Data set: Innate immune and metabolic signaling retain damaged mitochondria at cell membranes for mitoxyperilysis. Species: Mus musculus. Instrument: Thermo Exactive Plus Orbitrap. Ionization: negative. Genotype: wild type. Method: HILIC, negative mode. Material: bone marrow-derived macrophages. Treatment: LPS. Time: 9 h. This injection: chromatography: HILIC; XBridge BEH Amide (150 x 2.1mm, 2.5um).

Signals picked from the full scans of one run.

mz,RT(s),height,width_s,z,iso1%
89.0161,774,6.9e4,19,-,-
352.1434,774,6.0e4,12,-,-
296.0661,774,4.2e4,19,-,-
583.3258,776,6.6e5,10,1,29
585.3050,776,2.6e5,10,1,30
569.2740,776,1.9e5,10,1,28
259.1296,776,1.3e5,15,-,-
89.0370,776,4.2e4,15,-,-
91.0309,776,4.1e4,31,-,-
262.0597,778,5.1e5,27,1,7
241.1192,778,4.4e5,15,1,13
226.9684,778,2.1e5,58,-,-
290.0879,778,1.3e5,15,-,-
89.0330,778,1.2e5,15,-,-
89.0470,778,6.8e4,22,-,-
411.1076,781,4.2e5,24,-,-
526.1648,781,3.2e5,17,1,25
413.1047,781,1.3e5,24,-,-
313.1324,781,9.7e4,19,-,-
304.9456,781,9.6e4,53,-,-
229.0482,781,8.7e4,27,-,-
583.2896,781,5.2e4,7,-,-
557.3103,783,3.9e5,7,-,-
295.0627,783,3.3e5,24,-,-
263.0226,783,2.9e5,65,-,-
257.0890,783,1.4e5,24,-,-
682.3122,783,7.7e4,12,1,39
89.0463,783,7.2e4,17,-,-
74.9398,783,7.2e4,43,-,-
89.0157,783,7.1e4,15,-,-
315.1294,783,4.2e4,19,-,-
263.1399,788,6.4e5,29,-,-
89.0336,788,8.2e4,22,-,-
180.0528,788,4.7e4,15,-,-
130.0509,791,2.8e5,27,-,-
293.1140,791,1.1e5,10,-,-
89.0156,791,9.4e4,26,-,-
160.0617,791,6.9e4,19,-,-
264.0567,793,1.3e5,29,-,-
208.0616,793,1.3e5,12,-,-
499.3068,793,1.2e5,10,-,-
148.8638,793,1.2e5,29,-,-
275.1033,793,1.1e5,10,-,-
461.2071,793,6.5e4,12,-,-
88.0403,793,4.5e4,10,-,-
213.1132,793,4.1e4,14,-,-
279.1479,795,4.5e5,26,1,15
295.1120,795,3.7e5,26,1,17
134.0231,795,1.9e5,9,-,-
267.1187,795,1.7e5,12,-,-
330.0690,795,1.6e5,24,-,-
215.0327,795,1.3e5,40,-,-
471.0824,795,1.3e5,14,-,-
267.1870,795,1.2e5,9,-,-
498.3410,795,1.2e5,26,-,-
363.0618,795,1.1e5,19,-,-
177.0415,795,9.4e4,14,-,-
267.0244,795,8.6e4,17,-,-
399.0612,795,6.9e4,14,-,-
694.6705,795,6.2e4,17,-,-
269.0735,798,2.2e5,31,-,-
535.1537,798,1.2e5,21,-,-
91.6325,798,7.4e4,33,-,-
838.0104,798,7.0e4,17,-,-
66.8946,798,6.6e4,28,-,-
89.0022,798,5.5e4,29,-,-
113.0245,798,4.4e4,12,-,-
366.1592,800,2.8e5,24,1,21
283.0681,800,1.9e5,22,-,-
307.0512,800,1.4e5,33,-,-
233.0602,800,6.6e4,17,-,-
267.1364,800,5.2e4,28,-,-
217.0300,800,5.0e4,9,-,-
92.0250,800,4.9e4,14,-,-
192.0337,802,3.4e5,26,1,6
189.0340,802,9.2e4,26,-,-
266.9509,802,5.1e4,28,-,-
155.0463,802,4.4e4,26,-,-
269.0801,805,3.3e5,21,-,-
195.9760,805,1.4e5,83,-,-
281.1447,805,1.2e5,29,-,-
264.1436,805,1.1e5,31,-,-
216.0876,805,1.0e5,48,-,-
404.2014,805,7.0e4,12,-,-
365.0910,805,6.6e4,28,-,-
312.0945,805,6.4e4,14,-,-
180.0337,805,6.4e4,12,-,-
171.0663,805,5.9e4,12,-,-
299.1165,805,5.5e4,29,-,-
267.1328,805,4.9e4,24,-,-
199.8051,807,9.3e5,9,-,-
267.0273,807,2.1e5,19,-,-
201.8020,807,1.7e5,7,-,-
267.1896,807,1.1e5,12,-,-
125.8731,807,9.2e4,9,-,-
193.8154,807,8.3e4,21,-,-
255.8220,807,6.7e4,19,-,-
178.9205,807,4.6e4,19,-,-
837.3466,807,4.4e4,21,-,-
557.3311,810,9.1e5,12,1,26
334.1230,810,4.8e5,17,1,16
270.0808,810,2.0e5,33,-,-
306.0442,810,2.0e5,33,-,-
134.0232,810,1.9e5,14,-,-
291.1015,810,1.7e5,14,-,-
233.1546,810,1.4e5,115,-,-
571.1314,810,1.1e5,12,-,-
370.0997,810,8.7e4,14,-,-
174.0772,810,8.1e4,21,-,-
123.9492,810,5.7e4,21,-,-
267.1953,810,4.7e4,26,-,-
134.8661,812,1.1e6,28,-,-
139.9845,812,1.2e5,24,-,-
148.9912,812,6.4e4,19,-,-
166.0177,812,4.7e4,14,-,-
137.9867,814,1.0e5,33,-,-
748.9285,814,6.3e4,12,-,-
234.9757,814,4.0e4,24,-,-
304.0473,817,5.5e5,33,-,-
136.8620,817,3.3e5,28,-,-
130.0510,817,2.1e5,16,-,-
266.9579,817,1.4e5,31,-,-
735.9183,817,8.0e4,14,-,-
157.0871,817,7.0e4,17,-,-
222.9679,817,6.0e4,17,-,-
749.9363,819,3.3e5,14,2,74
279.1015,819,3.0e5,9,-,-
736.9271,819,2.6e5,14,2,92
134.0231,819,2.3e5,9,-,-
71.0536,819,1.2e5,31,-,-
91.6329,819,1.1e5,9,-,-
351.1020,819,1.1e5,14,-,-
722.9109,819,7.3e4,14,-,-
708.8957,819,6.5e4,17,2,118
297.1046,819,4.7e4,12,-,-
261.1279,821,4.4e5,17,-,-
706.9025,821,7.1e4,9,-,-
290.0881,824,1.2e5,17,-,-
676.8923,824,8.0e4,14,-,-
162.0231,824,7.2e4,14,-,-
178.0399,826,8.4e5,10,-,-
363.1118,826,5.8e5,12,1,24
61.0176,826,1.9e5,17,-,-
466.2114,826,1.8e5,10,-,-
198.0902,826,1.6e5,7,-,-
125.8991,826,9.6e4,48,-,-
157.9083,826,7.8e4,19,-,-
751.4452,826,6.3e4,22,2,82
397.2458,826,4.5e4,17,-,-
117.0557,826,4.0e4,12,-,-
155.9112,829,1.1e5,24,-,-
266.1161,829,4.1e4,7,-,-
70.9457,831,6.2e5,69,-,-
72.9427,831,5.5e5,64,-,-
150.0422,831,1.9e5,17,-,-
266.0891,831,1.2e5,17,-,-
183.0160,831,9.9e4,22,-,-
128.9992,831,9.4e4,10,-,-
130.9963,831,6.4e4,7,-,-
134.0742,831,4.8e4,14,-,-
257.8189,831,4.4e4,22,-,-
125.8727,833,1.0e5,38,-,-
402.1226,833,6.1e4,10,-,-
366.1459,833,5.2e4,10,-,-
783.0099,836,4.4e4,17,1,37
299.1168,838,6.3e4,12,-,-
154.9338,838,5.9e4,36,-,-
178.0370,838,5.5e4,19,-,-
125.9463,838,4.9e4,24,-,-
839.3434,838,4.4e4,41,-,-
131.8900,841,3.4e5,41,-,-
850.9611,841,8.8e4,17,2,58
210.9314,841,7.4e4,36,-,-
176.9811,841,5.8e4,29,-,-
302.1509,843,8.0e5,12,1,18
329.1272,843,1.7e5,12,-,-
837.9534,843,1.5e5,14,2,93
193.8133,843,1.1e5,14,-,-
338.1275,843,1.0e5,10,-,-
191.8165,843,8.2e4,19,-,-
331.1245,843,5.1e4,10,-,-
851.9688,845,3.9e5,14,2,85
702.8783,845,1.4e5,7,2,73
106.9228,845,4.9e4,34,-,-
236.0787,848,9.6e5,10,1,8
838.9600,848,3.0e5,24,2,108
140.9759,848,2.8e5,38,-,-
811.4300,848,1.8e5,14,2,88
192.0526,848,1.3e5,10,-,-
825.9454,848,1.2e5,7,-,-
127.8734,848,1.1e5,17,-,-
824.9432,848,9.5e4,12,-,-
197.9732,848,7.7e4,33,-,-
330.1672,848,7.6e4,7,-,-
217.0029,848,6.7e4,41,-,-
75.0084,850,3.3e5,38,-,-
127.8698,850,2.3e5,10,-,-
210.9279,850,2.1e5,14,-,-
89.9695,850,1.7e5,52,-,-
193.8155,850,1.7e5,7,-,-
232.9751,850,1.4e5,43,-,-
193.9790,850,1.2e5,33,-,-
160.7890,850,1.1e5,29,-,-
211.0612,850,9.9e4,48,-,-
513.1543,850,8.9e4,14,-,-
123.9493,850,8.9e4,24,-,-
198.8085,850,6.5e4,7,-,-
207.9339,850,6.5e4,17,-,-
188.8840,850,5.9e4,26,-,-
160.8959,852,1.6e5,31,-,-
162.8944,852,1.6e5,12,-,-
162.8602,852,1.5e5,19,-,-
160.8622,852,1.4e5,19,-,-
152.9367,852,1.2e5,33,-,-
836.0139,852,6.4e4,7,-,-
125.8703,852,6.0e4,14,-,-
261.1275,855,1.0e6,12,1,10
147.0451,855,6.6e5,7,1,14
239.0591,855,5.3e5,16,1,15
265.1321,855,4.2e5,9,-,-
261.0546,855,3.3e5,24,-,-
127.8699,855,2.0e5,28,-,-
257.9942,855,1.4e5,9,-,-
267.1292,855,1.3e5,12,-,-
74.9398,855,1.1e5,50,-,-
330.2033,855,8.3e4,14,-,-
233.0777,855,6.9e4,14,-,-
148.8639,857,9.2e5,31,-,-
200.0483,857,7.0e5,14,-,-
829.9535,857,5.5e5,12,2,61
170.8322,857,4.6e5,28,-,-
190.0544,857,4.5e5,24,-,-
295.9373,857,4.0e5,14,-,-
242.0781,857,3.2e5,23,-,-
142.9729,857,3.0e5,64,-,-
187.0379,857,2.6e5,19,-,-
87.9725,857,2.5e5,38,-,-
162.8178,857,2.3e5,42,-,-
202.0454,857,1.9e5,14,-,-
127.8733,857,1.8e5,9,-,-
330.9557,857,1.8e5,16,-,-
281.0550,857,1.5e5,9,-,-
829.4490,857,1.2e5,9,-,-
332.9523,857,1.2e5,14,-,-
208.9344,857,1.2e5,12,-,-
162.7854,857,1.2e5,16,-,-
144.9700,857,1.0e5,16,-,-
129.8687,857,8.6e4,14,-,-
297.9343,857,8.5e4,9,-,-
255.9681,857,6.9e4,16,-,-
164.7803,857,6.8e4,26,-,-
162.8820,857,6.6e4,35,-,-
154.9342,857,6.6e4,14,-,-
150.8609,857,5.7e4,31,-,-
162.7950,857,5.0e4,16,-,-
160.8005,857,4.9e4,47,-,-
816.9459,860,1.0e6,16,2,104
804.4403,860,4.8e5,16,2,64
823.9537,860,2.4e5,16,2,103
269.0542,860,1.6e5,16,-,-
267.0805,860,1.6e5,21,-,-
168.9141,860,1.2e5,45,-,-
164.8140,860,1.1e5,24,-,-
170.9112,860,1.0e5,38,-,-
315.9890,860,9.8e4,14,-,-
805.9421,860,9.2e4,14,-,-
162.8032,860,8.8e4,26,-,-
91.6329,860,8.2e4,26,-,-
789.9229,862,8.5e5,12,2,79
215.0097,862,1.1e5,26,-,-
290.0879,864,3.2e5,21,-,-
261.1241,864,2.5e5,17,-,-
180.0336,864,2.2e5,7,-,-
169.8320,864,2.0e5,24,-,-
160.8633,864,1.8e5,45,-,-
329.1270,864,1.3e5,7,-,-
160.8196,864,1.3e5,31,-,-
164.8593,864,1.3e5,31,-,-
196.0286,864,1.1e5,17,-,-
129.8695,864,9.3e4,26,-,-
172.8265,864,7.7e4,14,-,-
162.7986,864,7.3e4,19,-,-
118.0226,864,6.1e4,14,-,-
162.8689,864,5.9e4,38,-,-
259.9568,867,7.8e5,12,-,-
167.8347,867,6.2e5,28,-,-
803.9385,867,3.9e5,19,1,79
261.9527,867,3.8e5,12,-,-
832.9657,867,3.8e5,21,2,65
138.8602,867,2.7e5,83,-,-
127.8734,867,2.7e5,12,-,-
162.8613,867,2.1e5,42,-,-
825.4613,867,1.7e5,12,-,-
162.8167,867,1.7e5,28,-,-
172.8292,867,1.6e5,24,-,-
180.0528,867,1.6e5,21,-,-
300.1928,867,1.3e5,9,-,-
189.0339,867,1.2e5,19,-,-
825.9529,867,1.2e5,12,2,76
160.7879,867,1.1e5,28,-,-
840.9695,867,1.1e5,21,-,-
61.0176,867,9.0e4,9,-,-
467.2099,867,8.9e4,7,-,-
164.7817,867,8.0e4,23,-,-
164.8745,867,8.0e4,26,-,-
336.1693,867,7.8e4,12,-,-
160.7851,867,6.9e4,28,-,-
162.7816,867,6.7e4,26,-,-
158.9164,867,4.6e4,26,-,-
160.0615,867,4.1e4,9,-,-
243.0620,869,5.9e5,14,1,10
335.0505,869,4.4e5,12,-,-
217.0298,869,3.6e5,16,-,-
130.0509,869,1.8e5,14,-,-
129.8705,869,1.6e5,21,-,-
233.0865,869,1.6e5,7,-,-
403.1141,869,1.5e5,7,-,-
147.0676,869,1.5e5,9,-,-
162.7844,869,1.4e5,33,-,-
279.0840,869,1.1e5,9,-,-
282.0046,869,9.7e4,12,-,-
255.9599,869,9.4e4,12,-,-
103.0401,869,8.9e4,35,-,-
164.8928,869,8.5e4,14,-,-
192.9586,869,7.5e4,16,-,-
125.8729,871,3.2e5,35,-,-
257.1327,871,3.2e5,9,-,-
162.8981,871,1.0e5,7,-,-
326.0645,871,1.0e5,16,-,-
162.8101,871,9.2e4,31,-,-
162.8960,871,8.9e4,19,-,-
785.4114,871,8.4e4,16,-,-
157.0508,871,8.1e4,26,-,-
160.8130,871,7.5e4,21,-,-
160.8732,871,5.2e4,28,-,-
166.9096,871,5.0e4,45,-,-
160.8685,871,4.7e4,30,-,-
229.1344,876,1.7e5,19,-,-
854.9212,876,1.4e5,14,-,-
856.4217,876,1.2e5,16,-,-
851.3415,876,1.1e5,12,-,-
307.1120,878,1.0e6,21,1,14
262.7585,878,9.3e5,12,-,-
404.6321,878,9.2e5,12,-,-
486.5535,878,7.8e5,7,-,-
560.4868,878,7.2e5,12,-,-
114.8941,878,6.9e5,12,-,-
704.3596,878,6.6e5,7,-,-
132.9464,878,4.6e5,9,-,-
552.4964,878,3.4e5,7,-,-
782.2877,878,3.2e5,9,-,-
854.2242,878,1.7e5,7,-,-
892.8878,878,1.7e5,9,-,-
776.2964,878,1.1e5,9,-,-
135.9210,878,9.9e4,9,-,-
294.7316,878,8.9e4,9,-,-
101.0244,878,8.9e4,19,-,-
316.7227,878,8.0e4,12,-,-
340.6864,878,6.7e4,9,-,-
60.0167,878,6.7e4,19,-,-
201.1132,878,6.5e4,21,-,-
125.9464,878,6.4e4,23,-,-
630.4260,881,9.6e5,9,-,-
632.4231,881,9.2e5,12,-,-
338.6886,881,7.0e5,12,-,-
706.3568,881,7.0e5,12,-,-
634.4203,881,5.6e5,9,-,-
708.3539,881,5.5e5,9,-,-
628.4285,881,5.2e5,12,-,-
702.3623,881,3.8e5,9,-,-
210.9281,881,3.6e5,9,-,-
562.4845,881,3.4e5,9,-,-
710.3514,881,3.1e5,9,-,-
232.9752,881,2.6e5,9,-,-
191.8165,881,2.4e5,9,-,-
188.8264,881,2.3e5,12,-,-
778.2933,881,2.2e5,9,-,-
780.2903,881,1.9e5,12,-,-
182.8911,881,1.6e5,12,-,-
263.9498,881,1.6e5,19,-,-
856.2204,881,1.6e5,9,-,-
134.9433,881,1.4e5,12,-,-
868.4300,881,1.3e5,12,2,87
442.9980,881,1.3e5,12,-,-
239.9053,881,1.2e5,19,-,-
414.6189,881,1.2e5,12,-,-
186.8870,883,2.2e5,28,-,-
850.8401,883,1.3e5,9,1,57
160.8967,883,1.1e5,12,-,-
784.4067,883,9.7e4,12,2,101
869.4323,883,8.9e4,14,-,-
870.9356,883,5.8e4,12,-,-
813.3747,885,2.5e5,9,2,91
160.8209,885,2.3e5,19,-,-
162.8622,885,2.1e5,16,-,-
160.8642,885,1.9e5,12,-,-
145.0507,885,1.7e5,28,-,-
789.9234,885,1.6e5,12,-,-
261.0548,885,1.6e5,12,-,-
311.1071,885,1.4e5,12,-,-
